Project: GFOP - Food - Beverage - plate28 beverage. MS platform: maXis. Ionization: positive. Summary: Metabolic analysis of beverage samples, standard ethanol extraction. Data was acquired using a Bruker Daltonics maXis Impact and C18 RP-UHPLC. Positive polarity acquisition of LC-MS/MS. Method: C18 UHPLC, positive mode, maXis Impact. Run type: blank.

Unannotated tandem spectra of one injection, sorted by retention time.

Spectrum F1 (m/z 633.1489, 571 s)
- FAINT (up to 10%): 223.0629 224.0661 225.0437 285.0114 287.0054 299.0575 301.0558 302.0608 355.0710 356.0670 358.0686 359.0676 372.0970 373.1005 429.0947
- MODERATE (10 to 50%): 357.0663
- INTENSE (over 50%): 633.1505

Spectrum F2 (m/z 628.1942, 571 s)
- FAINT (up to 10%): 167.0513 207.0268 224.0606 266.9977 282.0493 287.0077 297.0803 301.0623 358.0663 360.0277 361.0291 372.1052 429.0881 430.0904
- MODERATE (10 to 50%): 223.0632 225.0415 281.0526 285.0084 286.0078 300.0645 356.0695 357.0672 359.0291 371.1009
- INTENSE (over 50%): 299.0605 355.0696

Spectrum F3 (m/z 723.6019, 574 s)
- INTENSE (over 50%): 723.6011

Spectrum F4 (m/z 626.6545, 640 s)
- FAINT (up to 10%): 190.9021 290.9274 351.9610 477.9897 478.9894 479.9974 542.0166 622.0225 625.0306
- MODERATE (10 to 50%): 541.0058
- INTENSE (over 50%): 623.0319 624.0328

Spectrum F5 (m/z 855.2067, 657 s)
- FAINT (up to 10%): 225.0538 281.0507 285.0112 300.0609 360.0276 371.0988 372.1029 373.0972 429.0853 430.0952
- MODERATE (10 to 50%): 190.9021 299.0607 355.0657 356.0711 357.0641 359.0261
- INTENSE (over 50%): 855.2095

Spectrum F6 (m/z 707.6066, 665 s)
- FAINT (up to 10%): 705.5924
- INTENSE (over 50%): 707.6069

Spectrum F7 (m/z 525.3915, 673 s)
- FAINT (up to 10%): 190.9015 298.3510 523.4348
- MODERATE (10 to 50%): 523.6003 525.3887
- INTENSE (over 50%): 522.5947

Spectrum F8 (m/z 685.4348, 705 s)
- FAINT (up to 10%): 683.4343
- INTENSE (over 50%): 685.4360

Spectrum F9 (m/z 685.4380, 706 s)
- INTENSE (over 50%): 685.4363

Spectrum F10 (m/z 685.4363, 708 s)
- INTENSE (over 50%): 685.4365

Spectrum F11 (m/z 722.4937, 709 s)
- FAINT (up to 10%): 439.2006 495.2650 496.2717 551.3302 552.3284 608.3971 663.4533 664.4554 687.4429
- MODERATE (10 to 50%): 607.3901 686.4403
- INTENSE (over 50%): 685.4362

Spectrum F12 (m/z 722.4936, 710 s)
- FAINT (up to 10%): 439.1976 496.2618 552.3242 608.3952 663.4517 664.4565 703.4465
- MODERATE (10 to 50%): 495.2658 551.3293 607.3870 686.4431
- INTENSE (over 50%): 685.4362

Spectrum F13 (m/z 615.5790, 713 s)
- FAINT (up to 10%): 237.9806
- INTENSE (over 50%): 615.5799

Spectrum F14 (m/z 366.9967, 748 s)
- INTENSE (over 50%): 173.9875 195.9673

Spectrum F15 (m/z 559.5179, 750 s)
- FAINT (up to 10%): 559.3577 559.3896
- INTENSE (over 50%): 559.5173

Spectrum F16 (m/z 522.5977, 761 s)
- FAINT (up to 10%): 87.9748 173.9874
- INTENSE (over 50%): 522.5958
